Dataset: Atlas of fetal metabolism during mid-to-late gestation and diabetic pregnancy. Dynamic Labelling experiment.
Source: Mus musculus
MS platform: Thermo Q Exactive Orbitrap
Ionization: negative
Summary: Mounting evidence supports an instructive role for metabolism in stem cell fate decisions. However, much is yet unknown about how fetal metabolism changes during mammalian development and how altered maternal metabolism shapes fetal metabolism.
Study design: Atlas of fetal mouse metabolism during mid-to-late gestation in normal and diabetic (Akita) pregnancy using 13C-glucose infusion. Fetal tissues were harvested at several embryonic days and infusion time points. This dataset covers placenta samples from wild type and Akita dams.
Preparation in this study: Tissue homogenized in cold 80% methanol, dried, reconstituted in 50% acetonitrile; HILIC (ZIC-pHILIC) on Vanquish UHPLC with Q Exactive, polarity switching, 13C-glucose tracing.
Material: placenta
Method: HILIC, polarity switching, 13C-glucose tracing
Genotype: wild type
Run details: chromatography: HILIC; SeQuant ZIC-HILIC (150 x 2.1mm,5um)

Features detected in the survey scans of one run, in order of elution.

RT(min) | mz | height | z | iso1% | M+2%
17.40 | 354.8600 | 9.1e3 | - | - | -
17.46 | 300.9158 | 3.2e4 | - | - | -
17.46 | 523.9380 | 1.9e4 | - | - | -
17.46 | 290.8876 | 1.8e4 | - | - | -
17.46 | 589.9096 | 1.7e4 | - | - | -
17.46 | 282.9105 | 1.7e4 | - | - | -
17.46 | 323.8732 | 1.6e4 | - | - | -
17.46 | 158.9427 | 1.4e4 | - | - | -
17.46 | 429.8370 | 1.2e4 | - | - | -
17.46 | 543.7894 | 9.1e3 | - | - | -
17.51 | 396.8512 | 1.8e4 | - | - | -
17.51 | 406.8804 | 1.6e4 | - | - | -
17.51 | 366.8872 | 1.4e4 | - | - | -
17.57 | 360.8869 | 2.9e4 | - | - | -
17.57 | 348.8816 | 1.2e4 | - | - | -
17.57 | 522.8161 | 1.1e4 | - | - | -
17.57 | 374.8519 | 8.9e3 | - | - | -
17.63 | 482.8231 | 4.3e4 | - | - | -
17.63 | 411.8307 | 1.2e4 | - | - | -
17.63 | 321.8943 | 1.0e4 | - | - | -
17.63 | 351.8567 | 9.4e3 | - | - | -
17.68 | 460.8428 | 2.2e4 | - | - | -
17.75 | 342.8714 | 3.3e4 | - | - | -
17.75 | 442.8307 | 1.9e4 | - | - | -
17.80 | 340.8669 | 1.3e4 | - | - | -
17.80 | 171.0763 | 8.9e3 | - | - | -
17.80 | 123.0550 | 8.6e3 | - | - | -
17.86 | 316.8923 | 6.3e4 | - | - | -
17.86 | 343.8693 | 2.7e4 | 2 | 25 | -
17.86 | 526.8170 | 1.0e4 | - | - | -
17.86 | 483.8231 | 9.4e3 | - | - | -
17.92 | 385.8597 | 2.0e4 | - | - | -
17.92 | 437.8252 | 1.9e4 | - | - | -
17.92 | 582.7827 | 1.7e4 | - | - | -
17.92 | 166.0603 | 1.3e4 | - | - | -
17.92 | 118.9502 | 1.3e4 | - | - | -
17.92 | 325.8931 | 1.1e4 | - | - | -
17.92 | 293.8902 | 9.6e3 | - | - | -
17.92 | 163.9623 | 9.2e3 | - | - | -
17.97 | 130.0496 | 1.2e4 | - | - | -
17.97 | 361.0031 | 1.1e4 | - | - | -
18.03 | 425.8515 | 9.2e3 | - | - | -
18.08 | 296.9073 | 1.3e4 | - | - | -
18.14 | 416.8520 | 3.9e4 | - | - | -
18.14 | 542.7899 | 2.1e4 | - | - | -
18.14 | 319.8980 | 1.2e4 | - | - | -
18.20 | 208.9335 | 1.7e4 | - | - | -
18.20 | 432.8263 | 1.2e4 | - | - | -
18.20 | 303.9111 | 9.2e3 | - | - | -
18.25 | 216.9336 | 2.2e4 | - | - | -
18.25 | 173.0807 | 9.6e3 | - | - | -
18.25 | 118.9406 | 9.3e3 | - | - | -
18.25 | 496.8044 | 9.2e3 | - | - | -
18.31 | 274.9244 | 9.4e3 | - | - | -
18.37 | 476.8175 | 3.9e4 | - | - | -
18.43 | 166.0604 | 1.4e4 | - | - | -
18.48 | 176.9280 | 1.0e4 | - | - | -
18.48 | 380.8443 | 1.0e4 | - | - | -
18.54 | 233.9232 | 2.2e4 | - | - | -
18.54 | 492.7920 | 1.3e4 | - | - | -
18.54 | 380.8611 | 1.2e4 | - | - | -
18.60 | 262.9187 | 1.2e4 | - | - | -
18.60 | 536.7817 | 1.2e4 | - | - | -
18.60 | 461.1584 | 9.6e3 | - | - | -
18.66 | 234.9204 | 1.3e4 | - | - | -
18.71 | 377.8406 | 1.5e4 | - | - | -
18.71 | 400.8404 | 1.3e4 | - | - | -
18.77 | 454.8363 | 1.8e4 | - | - | -
18.82 | 358.8469 | 1.7e4 | - | - | -
18.82 | 356.8646 | 1.4e4 | - | - | -
18.82 | 367.8533 | 1.1e4 | - | - | -
18.88 | 434.8622 | 9.6e3 | - | - | -
18.88 | 438.8234 | 8.6e3 | - | - | -
18.93 | 376.8592 | 1.5e5 | 1 | 16 | -
18.93 | 520.8074 | 2.4e4 | - | - | -
18.99 | 105.9345 | 1.4e4 | - | - | -
18.99 | 347.8578 | 1.3e4 | - | - | -
19.05 | 166.0604 | 1.5e4 | - | - | -
19.05 | 168.0571 | 8.7e3 | - | - | -
19.16 | 337.8661 | 2.7e4 | - | - | -
19.16 | 338.8632 | 1.8e4 | - | - | -
19.16 | 386.8463 | 1.5e4 | - | - | -
19.21 | 420.8530 | 1.2e4 | - | - | -
19.38 | 436.8254 | 6.3e4 | - | - | -
19.38 | 196.9021 | 1.3e4 | - | - | -
19.38 | 199.0601 | 9.3e3 | - | - | -
19.44 | 272.8825 | 4.0e4 | - | - | -
19.44 | 186.1601 | 1.2e4 | - | - | -
19.44 | 418.8583 | 1.1e4 | - | - | -
19.44 | 273.8823 | 9.4e3 | - | - | -
19.49 | 352.8407 | 2.1e4 | - | - | -
19.49 | 358.8794 | 1.4e4 | - | - | -
19.60 | 452.7992 | 1.5e4 | - | - | -
19.71 | 192.9101 | 1.5e4 | - | - | -
19.71 | 122.0315 | 8.7e3 | - | - | -
19.77 | 354.8773 | 1.3e5 | - | - | -
19.77 | 276.9002 | 6.7e4 | - | - | -
19.77 | 221.1173 | 9.2e3 | - | - | -
19.88 | 378.8561 | 1.4e4 | - | - | -
19.93 | 574.7814 | 1.2e4 | - | - | -
